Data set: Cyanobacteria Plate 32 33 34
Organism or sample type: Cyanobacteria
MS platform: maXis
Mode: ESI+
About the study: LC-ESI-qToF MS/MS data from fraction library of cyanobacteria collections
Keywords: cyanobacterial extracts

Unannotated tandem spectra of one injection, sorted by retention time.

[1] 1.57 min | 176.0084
w (<5%): m/z 137.9995
m (5-25%): m/z 147.0063,137.0019,126.0047,117.0036,107.9893,101.0017,99.9921,97.9942
s (>25%): m/z 146.0068,125.0100,116.0048,106.9993

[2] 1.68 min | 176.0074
m (5-25%): m/z 147.0059,137.9993,125.0105,120.0001,118.0053,117.0030,107.9959,101.0033,97.9941
s (>25%): m/z 146.0070,137.0001,116.0048,106.9990

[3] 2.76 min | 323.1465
w (<5%): m/z 321.1315,321.0984,245.1204,237.1037,219.0894,193.0748,157.0490,131.0407,130.0632,113.0606,101.0962
m (5-25%): m/z 323.1471,247.0834,175.0625,164.1360,107.0689
s (>25%): m/z 163.1331

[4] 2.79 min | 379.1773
w (<5%): m/z 377.1998,362.2106,361.1638,182.1055,109.1034
m (5-25%): m/z 379.1742,334.1412,236.0642,235.0634,217.0528,193.0379,191.0350,189.0248,186.1207,173.0259
s (>25%): m/z 185.1148

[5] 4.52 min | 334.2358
m (5-25%): m/z 320.3023,319.2979,301.2910,274.1783,257.1676,207.1215,191.1819
s (>25%): m/z 256.1673

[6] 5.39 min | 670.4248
m (5-25%): m/z 331.1686
s (>25%): m/z 670.4214

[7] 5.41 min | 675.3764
w (<5%): m/z 519.2626,362.1909
s (>25%): m/z 675.3777

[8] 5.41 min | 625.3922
w (<5%): m/z 623.0317,540.0083,254.0972,233.1878
m (5-25%): m/z 622.4359,622.0297,605.4183,455.9884
s (>25%): m/z 625.3909

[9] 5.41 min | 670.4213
m (5-25%): m/z 173.1315
s (>25%): m/z 670.4197

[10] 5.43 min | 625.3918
w (<5%): m/z 623.4318,623.0319,622.4527,622.0955,375.1994,232.0911
m (5-25%): m/z 622.0337
s (>25%): m/z 625.3922

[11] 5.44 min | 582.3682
m (5-25%): m/z 566.4255,347.1694
s (>25%): m/z 582.3670

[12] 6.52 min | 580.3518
m (5-25%): m/z 301.1352,172.0981
s (>25%): m/z 580.3571,346.2687

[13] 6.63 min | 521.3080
w (<5%): m/z 475.3023,199.0567
m (5-25%): m/z 518.3774
s (>25%): m/z 521.3088

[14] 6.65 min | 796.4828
m (5-25%): m/z 669.3831
s (>25%): m/z 796.4803

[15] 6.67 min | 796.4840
w (<5%): m/z 669.3818
m (5-25%): m/z 670.3794
s (>25%): m/z 796.4849

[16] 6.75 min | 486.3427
w (<5%): m/z 277.2173,273.1580,271.1873,254.0981,234.1955,228.1322,191.1064,179.1051,177.1124,175.0964,122.0673
m (5-25%): m/z 407.2794,384.2805,319.2291,272.1571,233.1906,209.1169,165.0900,147.0798,133.0852,121.0637
s (>25%): m/z 486.3424,383.2787,271.1539

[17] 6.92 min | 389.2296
m (5-25%): m/z 372.2818,272.1904,262.1814,261.2072
s (>25%): m/z 389.2287

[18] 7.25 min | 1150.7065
m (5-25%): m/z 1047.6575,852.5117
s (>25%): m/z 1150.7115

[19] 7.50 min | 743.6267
w (<5%): m/z 336.3257,263.1796
m (5-25%): m/z 392.3142,376.3169,375.3046,374.3622,262.1808,142.1569
s (>25%): m/z 374.3036

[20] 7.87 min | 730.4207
m (5-25%): m/z 727.4749,726.4807,374.3007
s (>25%): m/z 730.4252

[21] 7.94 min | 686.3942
m (5-25%): m/z 271.1588,172.0545,149.0610
s (>25%): m/z 686.3935

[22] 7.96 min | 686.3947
m (5-25%): m/z 243.1171
s (>25%): m/z 686.3942

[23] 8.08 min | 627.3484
w (<5%): m/z 625.4118,624.4639,624.4030,565.2442,539.2725,538.2513,522.2566,521.2582,503.2529,475.2976,451.2169,306.2566,305.2458,246.0858
m (5-25%): m/z 625.2659,623.3905,537.2432,466.2396,327.2271
s (>25%): m/z 627.3486

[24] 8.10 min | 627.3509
w (<5%): m/z 624.4096,597.3303,523.2358,493.3264,476.3034,475.2502,466.2308,451.2147,449.2680,327.2279,271.1504,240.0853,201.0582
m (5-25%): m/z 625.2637,538.2612,475.3015
s (>25%): m/z 627.3514

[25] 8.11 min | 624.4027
w (<5%): m/z 538.2590,466.2274,465.2299,278.0751,177.1261,149.0929
m (5-25%): m/z 624.3971,622.4749,611.6567,565.2383,521.2455,494.2570,477.9911,475.3022,451.2126,285.1708,247.2059,233.1910,223.1368,175.0984,161.0931,135.0805,133.0829,133.0648,131.0688
s (>25%): m/z 622.3957,622.0287

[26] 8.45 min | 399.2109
w (<5%): m/z 100.0744
m (5-25%): m/z 296.2903
s (>25%): m/z 399.2097

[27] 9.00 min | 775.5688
w (<5%): m/z 773.4418
m (5-25%): m/z 775.5671,759.5612,758.5330,201.1679,156.1355,144.1003
s (>25%): m/z 200.1637

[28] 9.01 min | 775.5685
w (<5%): m/z 760.5523,278.2316
m (5-25%): m/z 759.5418,758.5440,202.1718,201.1662,156.1381,144.1001
s (>25%): m/z 775.5661,200.1649

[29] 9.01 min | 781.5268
m (5-25%): m/z 201.1646
s (>25%): m/z 781.5272

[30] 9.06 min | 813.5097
w (<5%): m/z 387.2435
m (5-25%): m/z 810.5641,809.5613,475.3009,387.2019,260.1722,259.1688
s (>25%): m/z 813.5092

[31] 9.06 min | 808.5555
w (<5%): m/z 260.2325,218.1586,203.1066,161.0987
m (5-25%): m/z 303.1944,261.1757,217.1576
s (>25%): m/z 808.5568,260.1739,259.1697

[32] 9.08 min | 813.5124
w (<5%): m/z 811.5580,387.2593,387.1971,376.2338,359.2199,299.1575
m (5-25%): m/z 810.5535,809.5587,260.1764,259.1671
s (>25%): m/z 813.5117

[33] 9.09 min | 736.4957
m (5-25%): m/z 732.5447,716.5048,200.1646
s (>25%): m/z 736.4959

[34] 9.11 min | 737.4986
m (5-25%): m/z 716.6176,200.1623
s (>25%): m/z 737.4993

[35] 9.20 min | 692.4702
w (<5%): m/z 519.3323,459.2803,357.2384,202.1685
m (5-25%): m/z 201.1666,200.1645
s (>25%): m/z 692.4706

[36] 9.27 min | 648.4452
w (<5%): m/z 628.4690,398.2531,337.1068,310.2004,233.1590,201.1683,200.1625
s (>25%): m/z 648.4450

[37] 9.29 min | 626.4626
w (<5%): m/z 624.0302
m (5-25%): m/z 626.4555,244.1937,201.1675,156.1391,144.1010
s (>25%): m/z 200.1649

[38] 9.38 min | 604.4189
w (<5%): m/z 492.2954,431.2782,361.2330,266.1731,255.1499
s (>25%): m/z 604.4188

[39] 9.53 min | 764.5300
w (<5%): m/z 747.5016,561.4654
m (5-25%): m/z 278.1829,217.1191
s (>25%): m/z 764.5301,277.1805,234.1562,233.1546

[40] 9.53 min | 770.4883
m (5-25%): m/z 235.1642,233.1532
s (>25%): m/z 770.4880
